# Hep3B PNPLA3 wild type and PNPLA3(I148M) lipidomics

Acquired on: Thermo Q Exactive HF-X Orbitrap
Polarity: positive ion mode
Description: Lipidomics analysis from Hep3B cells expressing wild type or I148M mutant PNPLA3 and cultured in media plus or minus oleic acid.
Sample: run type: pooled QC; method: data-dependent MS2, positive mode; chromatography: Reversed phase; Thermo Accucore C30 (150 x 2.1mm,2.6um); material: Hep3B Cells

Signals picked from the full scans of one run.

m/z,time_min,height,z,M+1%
724.6962,22.27,1.4e6,1,51
1047.9822,22.27,7.5e5,1,86
1358.2692,22.27,5.6e5,1,91
287.2730,22.27,4.1e5,1,23
215.1793,22.27,3.9e5,-,-
367.2876,22.27,3.8e5,-,-
1405.3323,22.27,3.3e5,1,32
679.6373,22.27,2.8e5,1,65
752.7275,22.27,2.3e5,-,-
1360.5257,22.27,2.1e5,-,-
201.1635,22.27,2.1e5,-,-
219.2105,22.27,1.9e5,-,-
257.2261,22.28,4.8e5,1,20
1361.5124,22.28,1.9e5,-,-
649.6110,22.29,4.6e5,1,62
1062.9389,22.29,3.8e5,1,74
1390.3099,22.29,2.7e5,1,90
233.2262,22.29,2.1e5,-,-
203.1792,22.29,1.7e5,-,-
892.8678,22.29,1.2e6,1,77
1401.3114,22.29,6.4e5,1,103
619.6015,22.29,6.0e5,1,55
631.5650,22.29,4.7e5,1,51
688.6321,22.29,4.4e5,-,-
1380.2388,22.29,3.6e5,-,-
726.7043,22.29,2.5e5,-,-
211.0964,22.29,2.1e5,-,-
537.5058,22.29,2.0e5,-,-
1693.5736,22.30,6.9e5,1,108
302.7877,22.30,1.7e5,-,-
1064.9560,22.31,1.3e6,1,71
722.6808,22.31,7.8e5,1,71
1428.3280,22.31,6.4e5,-,-
997.9146,22.31,2.5e5,-,-
647.6384,22.31,2.1e5,-,-
920.8933,22.31,1.9e5,-,-
1026.4871,22.31,1.7e5,-,-
214.5615,22.31,1.7e5,-,-
603.5340,22.32,1.9e6,1,40
748.6958,22.32,1.8e6,1,58
1019.8963,22.32,1.1e6,1,71
1024.4470,22.32,5.8e5,-,-
1005.5672,22.32,5.8e5,-,-
1036.9259,22.33,6.0e5,1,87
1006.5572,22.33,4.5e5,-,-
1025.4657,22.33,4.4e5,-,-
1028.9511,22.33,3.9e5,-,-
1056.9911,22.33,3.9e5,1,83
971.8994,22.33,1.7e5,-,-
702.6213,22.33,2.8e6,-,-
1041.9575,22.33,1.4e6,-,-
687.6286,22.33,1.1e6,-,-
1071.0069,22.33,8.7e5,1,46
1029.9642,22.33,4.9e5,-,-
1985.8364,22.33,3.2e5,1,135
998.9143,22.33,2.2e5,-,-
728.6699,22.33,1.7e5,-,-
577.5184,22.34,2.1e6,1,41
993.8820,22.34,1.7e6,1,58
1038.9399,22.34,1.6e6,1,69
605.5494,22.34,8.0e5,1,46
1045.9903,22.34,6.1e5,1,34
866.8517,22.34,5.9e5,1,64
593.5869,22.34,5.1e5,1,45
1009.8554,22.34,3.9e5,1,82
1667.5565,22.34,3.9e5,1,115
1035.8729,22.34,3.1e5,1,52
1070.9600,22.34,2.4e5,-,-
972.9012,22.34,1.9e5,-,-
1030.9714,22.35,6.1e5,1,94
1959.8192,22.35,2.8e5,1,184
1067.9700,22.35,2.2e5,-,-
989.8082,22.36,3.6e5,-,-
1040.9544,22.37,1.4e6,-,-
802.7383,22.37,3.3e5,1,68
725.6545,22.37,1.9e5,1,46
579.5349,22.37,6.0e5,-,-
621.6186,22.37,1.9e5,-,-
661.6124,22.38,9.8e5,1,48
1427.3276,22.38,8.0e5,1,126
1364.2993,22.38,4.1e5,-,-
779.6676,22.38,2.0e5,-,-
723.5102,22.38,1.9e5,-,-
551.5029,22.39,7.0e5,1,35
372.3612,22.39,1.8e5,-,-
233.2260,22.39,1.8e5,-,-
313.2884,22.39,1.7e5,-,-
371.4331,22.40,3.3e5,-,-
1028.9306,22.40,2.6e5,-,-
229.1947,22.40,2.2e5,-,-
1975.8804,22.41,2.3e6,1,154
1306.2375,22.41,1.4e6,1,97
1351.2939,22.41,7.5e5,1,86
257.2261,22.41,3.9e5,-,-
259.2416,22.41,3.4e5,-,-
367.2864,22.41,3.0e5,-,-
580.5375,22.41,2.2e5,-,-
668.6160,22.41,5.8e5,-,-
698.6811,22.41,5.0e5,1,61
215.1792,22.41,3.3e5,-,-
273.2571,22.41,2.5e5,-,-
214.5565,22.41,2.3e5,-,-
1981.8401,22.41,2.2e5,1,85
247.2416,22.41,2.0e5,-,-
1980.8667,22.41,1.9e5,-,-
217.1055,22.41,1.8e5,-,-
800.7269,22.42,8.4e5,1,66
1328.2144,22.42,4.6e5,1,101
988.8048,22.42,4.1e5,-,-
243.2105,22.42,3.9e5,-,-
287.2728,22.42,3.1e5,-,-
603.5339,22.43,2.5e6,1,43
1012.9255,22.43,1.4e6,1,67
998.0687,22.43,8.0e5,-,-
1641.5413,22.43,7.8e5,1,120
979.9065,22.43,7.6e5,-,-
980.8964,22.43,5.2e5,-,-
989.0193,22.43,4.5e5,-,-
271.1513,22.43,2.6e5,-,-
981.8831,22.43,1.8e5,-,-
999.0848,22.44,5.8e5,-,-
1365.3046,22.44,2.4e5,1,62
1000.1066,22.44,2.2e5,-,-
1337.2796,22.44,1.9e5,1,104
247.2265,22.44,1.7e5,-,-
1363.2939,22.44,3.6e5,-,-
972.7227,22.44,3.1e5,-,-
902.8165,22.45,1.2e6,1,66
876.8007,22.45,9.7e5,1,60
850.7838,22.45,6.1e5,1,46
1615.5255,22.45,4.8e5,1,112
848.7696,22.45,3.8e5,1,52
874.7850,22.45,3.6e5,-,-
930.8466,22.45,3.3e5,1,80
822.7552,22.45,2.3e5,-,-
602.5892,22.45,1.8e5,-,-
1044.9432,22.46,2.2e5,-,-
1933.8048,22.47,2.7e5,1,142
1092.9878,22.47,2.3e5,1,76
967.8667,22.48,2.1e6,1,64
1019.9774,22.48,8.8e5,1,38
1030.9710,22.48,7.3e5,-,-
954.2458,22.48,6.7e5,-,-
758.7125,22.48,6.6e5,1,47
971.6922,22.48,6.4e5,-,-
972.7086,22.48,4.6e5,-,-
955.2358,22.48,4.5e5,-,-
1907.7863,22.48,4.4e5,1,135
1059.0043,22.48,2.2e5,1,66
875.7878,22.48,2.2e5,-,-
1056.9663,22.48,2.2e5,1,78
973.7293,22.48,1.8e5,-,-
384.3700,22.48,2.2e5,-,-
956.2228,22.48,1.8e5,-,-
302.7938,22.48,1.7e5,-,-
1028.9599,22.50,1.4e6,1,72
1019.9317,22.50,3.4e5,1,32
383.3666,22.51,6.3e5,-,-
1018.9302,22.51,2.8e5,-,-
906.8838,22.51,2.3e5,1,68
684.6638,22.51,1.9e5,-,-
710.6804,22.52,4.3e5,1,66
635.5974,22.52,2.2e5,-,-
551.5029,22.52,9.2e5,1,39
957.8240,22.52,2.3e5,1,67
945.3224,22.52,2.0e5,-,-
928.5800,22.52,2.0e5,-,-
941.8505,22.53,8.5e5,1,63
967.9304,22.53,2.1e5,-,-
549.4870,22.53,1.8e5,1,40
826.7426,22.55,5.9e5,1,61
950.9104,22.55,4.1e5,1,86
1031.9775,22.65,4.0e5,1,43
703.6581,22.67,4.4e5,1,43
946.9155,22.68,4.0e5,1,79
750.7121,22.69,1.3e6,1,60
1005.9582,22.69,6.4e5,1,40
1071.0034,22.69,5.2e5,1,76
778.7441,22.69,2.3e5,1,63
981.8837,22.69,2.0e5,1,71
1043.9765,22.71,2.7e6,-,-
978.9335,22.71,1.3e6,1,29
1263.1864,22.71,3.0e5,1,102
1073.0166,22.71,1.8e5,1,59
647.6334,22.72,5.7e5,-,-
743.6908,22.73,1.9e5,-,-
744.6955,22.73,1.7e5,-,-
948.9284,22.74,2.6e5,1,69
920.8999,22.75,1.1e6,1,65
577.5187,22.75,3.0e5,-,-
648.6365,22.75,3.0e5,1,25
677.6425,22.75,2.8e5,-,-
950.9102,22.75,2.5e6,1,66
1092.9880,22.75,1.9e5,1,89
953.9200,22.77,1.8e5,-,-
729.6512,22.78,5.0e5,1,43
1212.9885,22.78,3.7e5,1,87
1076.0130,22.78,2.0e5,1,77
243.2106,22.78,1.8e5,-,-
752.7275,22.79,8.8e5,1,55
621.6189,22.79,5.4e5,1,49
1436.3042,22.79,2.4e5,1,84
894.8838,22.80,5.2e5,1,73
1066.9725,22.80,2.8e5,1,89
689.6435,22.81,3.2e5,1,53
1457.3743,22.82,2.4e5,1,106
750.7120,22.83,5.2e5,-,-
776.7271,22.83,4.4e5,1,56
1021.9132,22.88,4.7e5,1,73
1044.9882,22.89,1.7e6,1,75
1030.9780,22.89,3.2e5,1,73
802.7421,22.89,2.6e5,1,75
1059.0074,22.89,1.9e5,1,76
1073.0229,22.89,1.9e5,1,70
717.6746,22.90,1.2e6,1,48
603.5342,22.90,4.2e5,1,36
605.5499,22.90,2.2e5,1,43
1040.9579,22.90,1.8e5,1,69
1032.9865,22.92,3.4e5,1,72
1019.9738,22.93,2.4e6,1,36
1048.0087,22.93,2.5e5,1,41
995.8975,22.94,7.5e5,1,71
577.5187,22.94,6.5e5,1,43
1011.8687,22.95,2.2e5,1,72
1046.9656,22.95,2.0e5,1,71
691.6596,22.96,9.7e5,-,-
698.6807,22.97,5.6e5,1,44
369.3513,22.98,2.4e6,1,30
692.6630,22.98,5.0e5,1,26
1379.3278,22.98,4.3e5,1,104
726.7124,22.98,2.4e5,1,56
994.9606,22.99,4.3e5,1,25
663.6387,22.99,3.1e5,1,50
978.9416,22.99,2.5e5,1,62
579.5357,22.99,2.1e5,1,38
969.8821,23.00,4.7e5,1,60
551.5034,23.01,2.5e5,1,45
1006.9678,23.02,1.9e5,-,-
738.7120,23.06,3.2e5,1,53
930.8475,23.09,1.8e5,1,71
603.5347,23.09,1.8e5,-,-
1071.0042,23.12,3.3e5,1,86
1004.9571,23.16,5.9e5,1,80
1331.2492,23.19,4.0e5,1,100
778.7432,23.24,4.3e5,1,60
978.9411,23.25,4.2e5,1,78
1045.9915,23.33,7.1e5,-,-
755.7377,23.36,3.2e5,-,-
1044.9886,23.37,9.8e5,-,-
1046.9984,23.37,3.6e5,-,-
1104.0441,23.37,2.2e5,1,108
1471.3980,23.37,2.0e5,1,71
243.2106,23.37,1.9e5,-,-
1515.4478,23.37,3.6e5,1,107
1493.3761,23.37,3.0e5,1,55
780.7589,23.38,1.1e6,1,54
757.6822,23.38,4.7e5,1,40
779.7413,23.39,2.1e5,-,-
1492.3643,23.39,2.0e5,-,-
1470.3949,23.39,2.0e5,-,-
808.7895,23.39,1.7e5,1,70
1281.0509,23.40,7.0e5,1,89
1018.9726,23.41,2.2e6,1,68
1514.4386,23.41,1.7e5,-,-
778.7429,23.44,2.2e5,-,-
1048.0053,23.45,2.1e5,1,36
992.9572,23.53,1.5e6,1,72
1021.9908,23.53,2.5e5,1,37
369.3513,23.63,8.8e5,1,30
726.7121,23.63,3.2e5,1,48
766.7429,23.70,2.2e5,1,64
1399.3118,23.73,1.9e5,1,114
780.7583,24.04,2.2e6,1,57
1543.4831,24.04,7.6e5,1,122
808.7902,24.05,4.0e5,1,64
369.3511,24.37,1.6e6,1,31
754.7419,24.37,6.6e5,1,52
1491.4513,24.37,3.7e5,1,114
782.7744,24.38,2.2e5,1,53
369.3511,24.79,2.0e5,1,36
1028.9309,24.89,3.5e5,-,-
730.6825,24.97,6.9e5,-,-
1029.9347,24.97,2.6e5,-,-
233.0782,25.01,3.5e5,1,14
213.0868,25.02,1.7e5,1,12
226.9515,25.03,2.4e5,-,-
261.1097,25.04,2.5e5,1,15
249.1547,25.04,2.2e5,1,17
230.1238,25.05,3.2e5,1,12
265.1323,25.14,1.7e5,-,-
246.1013,25.17,9.2e5,1,10
227.0703,25.18,1.1e6,1,9
379.0136,25.18,6.2e5,1,15
760.5851,25.23,2.9e5,1,48
379.0136,25.23,2.7e5,-,-
208.0394,25.28,3.4e5,1,8
